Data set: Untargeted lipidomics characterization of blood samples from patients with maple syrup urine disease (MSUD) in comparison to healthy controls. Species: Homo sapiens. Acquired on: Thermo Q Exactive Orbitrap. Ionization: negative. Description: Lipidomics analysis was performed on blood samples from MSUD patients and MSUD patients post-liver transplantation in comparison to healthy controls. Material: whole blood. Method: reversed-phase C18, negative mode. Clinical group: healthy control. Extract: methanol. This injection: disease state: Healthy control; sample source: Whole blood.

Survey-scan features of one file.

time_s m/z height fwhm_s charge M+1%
192 760.5099 9.2e4 5 - -
194 481.4261 2.4e5 7 - -
195 856.6045 1.7e5 7 - -
195 673.5031 8.1e4 9 - -
196 726.5798 1.8e5 7 1 59
196 681.5308 1.7e5 6 - -
196 838.5968 1.3e5 7 - -
197 686.5151 1.5e5 5 - -
197 461.3486 9.0e4 26 - -
198 827.9931 2.4e5 4 - -
198 1381.8569 2.0e5 4 - -
198 847.5810 1.5e5 4 - -
198 1468.0710 9.1e4 4 - -
198 297.0470 8.5e4 33 - -
199 695.5491 2.4e5 12 - -
199 878.6273 2.2e5 3 - -
199 738.5392 1.9e5 4 1 54
199 519.3904 1.7e5 6 - -
199 475.3825 5.7e4 6 - -
199 159.0650 4.4e4 7 - -
200 295.2277 2.1e5 6 - -
200 509.3617 1.1e5 18 - -
200 509.4570 8.0e4 7 - -
202 728.5952 2.2e5 10 - -
202 880.6444 2.0e5 5 - -
202 862.7110 1.9e5 11 - -
203 835.6282 1.8e5 4 - -
203 676.5239 1.7e5 6 - -
203 699.4776 1.1e5 9 - -
203 898.6510 9.5e4 5 - -
203 223.0194 8.0e4 9 - -
203 227.1285 4.1e4 10 - -
204 882.6584 2.3e5 5 - -
204 674.1837 2.1e5 6 - -
204 756.5477 1.6e5 8 - -
204 183.0114 7.0e4 9 - -
205 1026.7735 2.7e5 5 - -
205 850.6444 2.5e5 8 - -
205 902.6982 1.4e5 9 - -
205 1210.8064 9.4e4 8 - -
205 952.7378 9.1e4 8 - -
207 961.7366 2.3e5 9 1 59
207 1076.7874 1.8e5 6 - -
207 915.7200 1.4e5 6 - -
207 987.7543 1.4e5 13 - -
207 742.5728 1.4e5 6 - -
207 727.5840 6.9e4 6 - -
209 910.6929 1.1e5 5 - -
209 677.4501 4.8e4 7 - -
211 1223.8438 2.6e5 5 - -
211 783.6088 2.5e5 5 - -
211 218.4289 2.3e5 4 - -
211 1015.7187 1.8e5 5 - -
211 697.6195 1.7e5 5 - -
211 725.5746 1.4e5 6 - -
211 711.6311 1.3e5 8 - -
211 1097.9559 1.1e5 6 1 92
211 1069.9274 1.0e5 8 - -
211 754.6125 1.0e5 5 - -
211 1015.7850 9.6e4 7 - -
211 918.7352 7.8e4 6 - -
211 1017.7213 6.6e4 4 - -
212 655.5842 2.7e5 7 - -
212 695.5959 2.6e5 5 - -
212 919.7240 2.6e5 5 - -
212 718.6379 2.4e5 4 - -
212 668.5777 2.3e5 3 - -
212 605.4462 2.3e5 15 - -
212 1125.8626 1.5e5 8 1 65
212 1139.8755 1.5e5 8 1 77
212 973.6659 1.2e5 7 1 64
212 729.5983 1.1e5 18 - -
212 972.6851 9.8e4 5 - -
212 1050.6699 8.3e4 5 - -
212 1032.6997 6.5e4 4 - -
213 715.5441 2.3e5 6 1 42
213 776.6400 6.9e4 8 - -
213 863.6757 2.4e5 3 1 47
213 1004.7687 2.3e5 3 1 48
213 902.8540 2.3e5 4 - -
213 971.7555 2.0e5 7 1 51
213 760.6067 1.8e5 3 - -
213 750.6618 1.7e5 6 1 63
213 969.7288 1.3e5 4 1 48
213 891.7019 1.2e5 4 - -
213 943.7225 1.2e5 6 - -
213 948.7132 4.4e4 6 - -
214 914.7209 2.4e5 4 1 71
214 1006.7824 1.9e5 3 - -
214 788.6386 1.7e5 3 - -
214 972.8064 1.5e5 4 - -
214 786.6336 1.4e5 7 - -
214 930.8858 1.3e5 4 - -
214 365.1642 1.2e5 17 - -
214 1153.8934 1.1e5 8 1 62
214 986.8209 9.7e4 8 - -
214 660.5845 8.8e4 6 - -
214 737.4706 8.3e4 16 - -
214 764.6776 7.8e4 5 - -
214 1013.7663 7.4e4 4 - -
214 778.6553 5.6e4 6 - -
214 1184.8808 5.0e4 6 - -
215 729.6347 2.5e5 5 1 58
215 727.6212 2.1e5 4 - -
215 752.6778 1.7e5 6 - -
215 923.7089 1.4e5 4 1 82
215 950.7259 1.2e5 4 1 80
215 847.6244 1.1e5 5 - -
215 306.2011 1.0e5 70 - -
215 938.7198 1.0e5 4 - -
215 606.4490 9.7e4 18 - -
215 425.1856 6.8e4 66 - -
215 789.6136 5.9e4 11 - -
216 679.6393 1.1e5 3 - -
217 1008.8006 2.8e5 4 1 65
217 790.6536 1.9e5 5 - -
217 479.4836 1.1e5 3 - -
217 778.6922 9.6e4 6 - -
217 766.6927 6.1e4 5 - -
217 811.5333 4.5e4 12 - -
217 788.5456 4.4e4 8 - -
218 975.7836 2.6e5 6 1 52
218 674.6444 2.6e5 3 - -
218 904.8710 2.5e5 5 - -
218 988.8363 1.7e5 3 1 58
218 932.9010 1.5e5 4 - -
218 956.7669 1.3e5 8 - -
218 812.6523 1.0e5 4 - -
218 717.5282 9.1e4 24 - -
218 946.7890 8.9e4 8 - -
218 702.5470 7.8e4 7 - -
218 749.6024 7.1e4 3 - -
218 952.7391 5.4e4 4 - -
218 842.5916 4.8e4 31 - -
219 958.7449 2.8e5 4 1 57
219 754.6929 2.6e5 2 - -
219 917.7424 2.4e5 4 1 34
219 662.6449 2.2e5 3 - -
219 136.8904 1.3e5 14 - -
219 927.7280 1.3e5 3 - -
219 847.6451 9.1e4 15 - -
219 1042.8203 8.9e4 8 - -
219 953.7443 7.6e4 6 - -
219 979.7611 4.0e4 3 - -
220 680.6567 2.2e5 4 1 63
220 706.6721 1.1e5 4 - -
220 881.7011 6.9e4 6 - -
220 1044.8373 1.2e5 3 1 90
220 762.6985 6.2e4 2 - -
220 943.7600 5.1e4 4 - -
220 801.8078 4.6e4 3 - -
221 720.6882 2.4e5 3 1 56
221 994.8218 2.3e5 3 - -
221 670.6286 1.6e5 2 - -
221 919.7626 5.7e4 3 - -
221 1080.8377 4.9e4 2 - -
221 869.7248 4.6e4 3 - -
221 255.2464 3.3e4 7 - -
221 642.5757 1.3e5 11 1 24
221 507.5148 6.6e4 3 - -
221 996.8314 5.6e4 2 - -
221 421.2033 4.6e4 13 - -
221 368.3618 3.3e4 39 - -
221 519.3907 3.0e4 7 - -
221 680.5519 2.6e4 4 - -
222 708.6880 2.7e5 3 1 54
222 750.6989 1.1e5 3 1 43
222 1082.8518 9.1e4 3 1 60
222 847.7195 6.4e4 2 - -
222 704.5689 6.4e4 9 - -
222 463.4526 6.3e4 5 - -
222 962.7687 5.3e4 8 - -
222 782.7257 4.6e4 2 - -
222 1027.8438 3.6e4 2 - -
222 549.4231 3.6e4 11 - -
222 673.4824 2.6e4 4 - -
223 687.5792 4.6e4 6 - -
223 752.7125 4.0e4 3 - -
223 641.5729 2.4e5 13 - -
223 677.5507 1.3e5 9 1 50
223 445.3692 1.2e5 5 1 31
223 960.7573 1.1e5 4 1 76
223 764.7148 1.0e5 3 1 57
223 986.7750 5.6e4 2 1 53
223 1108.8672 4.7e4 2 - -
223 863.7142 3.9e4 2 - -
223 467.4107 3.6e4 62 - -
223 843.8541 3.5e4 3 - -
223 255.2454 3.3e4 11 - -
224 722.7038 2.7e5 3 1 46
224 704.5980 7.2e4 7 - -
224 962.8120 5.8e4 2 - -
224 860.7707 2.9e4 2 - -
224 1116.8728 4.8e4 2 - -
224 834.7568 4.5e4 3 - -
224 536.4070 3.3e4 10 - -
224 1150.8778 3.1e4 4 1 107
224 200.1730 2.2e4 4 - -
225 761.5576 1.1e5 10 1 59
225 766.7295 5.9e4 3 - -
225 905.6590 3.5e4 10 - -
225 1110.8826 3.5e4 2 - -
225 439.1256 2.3e4 3 - -
225 172.1051 2.1e4 3 - -
226 847.7209 1.1e5 3 1 67
226 862.7875 6.9e4 3 1 48
226 1178.9092 4.5e4 5 - -
226 424.1778 4.1e4 11 - -
226 397.1600 4.1e4 7 - -
226 695.5473 3.7e4 60 - -
226 906.6619 3.0e4 8 - -
226 819.5513 2.6e4 8 - -
226 325.3113 2.4e4 7 - -
226 359.1718 2.3e4 7 - -
226 515.3903 2.1e4 5 - -
227 835.6582 5.5e4 2 1 82
227 383.1436 5.4e4 11 - -
227 764.5586 4.1e4 12 - -
227 929.7709 3.6e4 9 1 61
227 911.6909 3.1e4 2 - -
227 423.4212 2.6e4 10 - -
227 429.2861 2.6e4 4 - -
227 743.5447 2.4e4 5 - -
227 785.6710 2.8e5 16 1 66
227 861.6730 7.6e4 3 1 83
227 396.1464 5.6e4 11 - -
227 205.1593 5.6e4 50 - -
227 411.0944 3.4e4 9 - -
227 691.5658 2.6e4 8 - -
227 283.2806 2.3e4 7 - -
228 887.6896 1.4e5 3 1 73
228 773.6342 7.9e4 18 1 78
228 395.3896 6.5e4 52 - -
228 937.7058 5.3e4 2 - -
228 938.7100 5.2e4 2 - -
228 1102.8790 3.8e4 4 1 98
228 404.2672 2.4e4 6 - -
228 369.1277 6.6e4 9 - -
228 1109.9214 4.1e4 2 - -
228 794.5486 3.6e4 27 - -
228 911.7354 3.3e4 2 - -
228 197.0814 2.2e4 2 - -
229 913.7064 1.5e5 3 1 86
229 838.6799 7.4e4 3 - -
229 1139.8802 3.4e4 5 - -
229 403.3251 3.1e4 16 - -
229 1128.8933 3.0e4 5 - -
229 200.8583 3.0e4 7 - -
229 267.1439 2.8e4 8 - -
229 371.1244 2.6e4 5 - -
229 259.1555 2.4e4 4 - -
229 311.1543 2.3e4 6 - -
229 863.6914 2.2e5 3 1 70
229 940.7249 1.2e5 3 - -
229 963.7667 8.8e4 3 1 62
229 339.3269 7.4e4 76 - -
229 937.7514 7.0e4 3 1 84
229 136.0755 3.3e4 38 - -
229 788.6745 2.8e4 7 - -
229 341.2233 2.5e4 3 - -
230 913.7510 2.2e5 3 1 69
230 939.7212 1.2e5 4 - -
230 1165.9046 7.8e4 2 1 67
230 1179.9195 7.6e4 3 1 86
230 1152.8928 6.2e4 5 1 97
230 942.8497 5.4e4 3 1 66
230 1193.9368 5.0e4 4 - -
230 361.2784 2.5e4 12 - -
230 379.2530 2.4e4 7 - -
230 966.7409 5.9e4 3 1 64
230 410.1622 5.5e4 12 - -
230 212.9788 4.9e4 70 - -
230 968.8660 4.4e4 2 - -
230 585.3650 4.0e4 33 - -
230 1130.9086 3.4e4 6 - -
230 650.1403 3.3e4 10 - -
230 738.5093 3.1e4 14 - -
230 965.7327 3.0e4 3 - -
231 942.7406 1.7e5 4 1 66
231 939.7668 1.3e5 3 1 80
231 839.6909 9.5e4 3 - -
231 457.3177 4.0e4 32 - -
231 353.3429 3.9e4 64 - -
231 1111.9360 3.7e4 3 - -
231 667.5161 3.1e4 58 - -
231 498.1711 2.9e4 9 - -
232 941.7338 1.6e5 4 - -
232 965.7823 1.5e5 3 1 64
232 411.3483 6.4e4 62 - -
232 150.0008 5.9e4 69 - -
232 968.7549 5.6e4 2 - -
232 1155.9173 4.5e4 3 - -
232 470.2614 3.6e4 14 - -
232 863.7352 3.6e4 2 - -
232 822.5743 2.1e4 8 - -
232 889.7507 2.2e5 3 1 57
232 146.9648 2.1e5 10 - -
232 920.7426 1.6e5 2 - -
232 1167.9201 1.0e5 3 1 88
232 1181.9354 9.9e4 3 1 89
232 944.8646 8.9e4 3 1 72
232 139.0059 7.5e4 65 - -
232 236.9920 6.6e4 29 - -
232 341.2701 5.1e4 51 - -
232 481.4266 4.9e4 56 - -
232 236.0962 4.5e4 46 - -
232 337.2061 4.3e4 60 - -
232 291.2003 3.8e4 60 - -
232 431.1945 3.6e4 27 - -
232 367.2618 3.1e4 9 - -
233 944.7552 1.6e5 4 1 62
233 337.2365 1.5e5 68 - -
233 285.2710 9.0e4 67 - -
233 970.8816 8.1e4 3 1 69
233 1195.9520 6.9e4 5 1 81
233 211.1335 5.3e4 74 - -
233 287.1504 4.7e4 19 - -
233 255.2467 4.3e4 14 - -
233 343.9952 4.2e4 28 - -
233 431.2287 3.9e4 14 - -
233 311.1876 3.4e4 59 - -
233 325.2008 3.0e4 59 - -
233 315.2542 3.0e4 11 - -
233 429.2861 2.6e4 8 - -
233 369.3012 7.8e4 68 - -
233 675.1872 7.2e4 28 - -
233 285.2074 4.5e4 12 - -
233 397.2266 4.4e4 61 - -
233 271.1554 3.5e4 7 - -
233 265.9470 3.5e4 12 - -
233 241.1444 3.5e4 21 - -
233 329.1970 3.2e4 3 - -
234 173.0446 1.7e5 9 - -
234 212.1287 1.4e5 10 - -
234 187.0604 1.3e5 8 - -
234 163.8393 1.3e5 9 - -
234 231.0872 1.3e5 10 - -
234 263.9500 1.2e5 11 - -
234 257.2398 1.1e5 67 - -
234 267.1716 1.0e5 13 - -
234 201.1126 9.3e4 11 - -
234 273.0981 9.0e4 20 - -
234 185.0811 8.2e4 8 - -
234 353.2007 7.5e4 64 - -
234 213.0764 6.9e4 15 - -
234 199.0970 6.8e4 12 - -
234 227.1286 6.7e4 20 - -
234 301.1660 5.7e4 12 - -
234 287.1139 5.6e4 11 - -
234 171.0654 5.5e4 10 - -
234 271.2280 5.5e4 56 - -
234 153.0910 5.3e4 12 - -
234 315.1452 4.9e4 14 - -
234 255.1240 4.7e4 20 - -
234 401.3022 4.6e4 18 - -
234 211.0971 4.4e4 13 - -
234 243.0875 4.4e4 18 - -
234 259.0822 4.4e4 11 - -
234 299.0991 4.1e4 11 - -
234 187.1332 4.1e4 14 - -
234 281.1871 4.0e4 12 - -
234 371.2443 4.0e4 13 - -
234 345.1558 4.0e4 15 - -
234 247.1187 4.0e4 12 - -
234 299.2592 4.0e4 62 - -
234 155.0703 4.0e4 28 - -
234 313.2388 3.9e4 20 - -
234 294.1829 3.5e4 60 - -
234 199.0607 3.3e4 19 - -
234 233.1028 3.3e4 9 - -
234 169.0497 3.2e4 9 - -
234 763.5913 3.2e4 19 - -
234 131.0700 3.1e4 7 - -
234 445.2401 3.1e4 15 - -
234 217.0713 2.9e4 4 - -
234 357.1921 2.8e4 4 - -
234 131.0336 2.8e4 8 - -
234 389.1819 2.7e4 23 - -
234 213.9259 2.6e4 5 - -
234 283.1191 2.4e4 6 - -
234 239.0775 2.5e5 8 - -
234 201.0762 2.4e5 8 - -
234 287.9944 2.3e5 17 1 11
234 213.1492 2.1e5 41 1 14
234 215.0921 2.0e5 14 - -
234 187.0968 1.9e5 6 - -
234 162.8414 1.7e5 8 - -
234 257.1031 1.6e5 10 - -
234 143.0702 1.6e5 12 - -
234 164.8387 1.5e5 9 - -
234 288.0308 1.4e5 10 - -
234 159.0652 1.4e5 8 - -
234 165.8364 1.3e5 9 - -
234 242.1761 1.3e5 8 - -
234 173.0810 1.3e5 7 - -
234 245.1030 1.2e5 11 - -
234 467.2868 1.1e5 29 1 31
234 241.1081 1.1e5 13 - -
234 145.0495 1.0e5 7 - -
234 967.7965 9.9e4 4 1 68
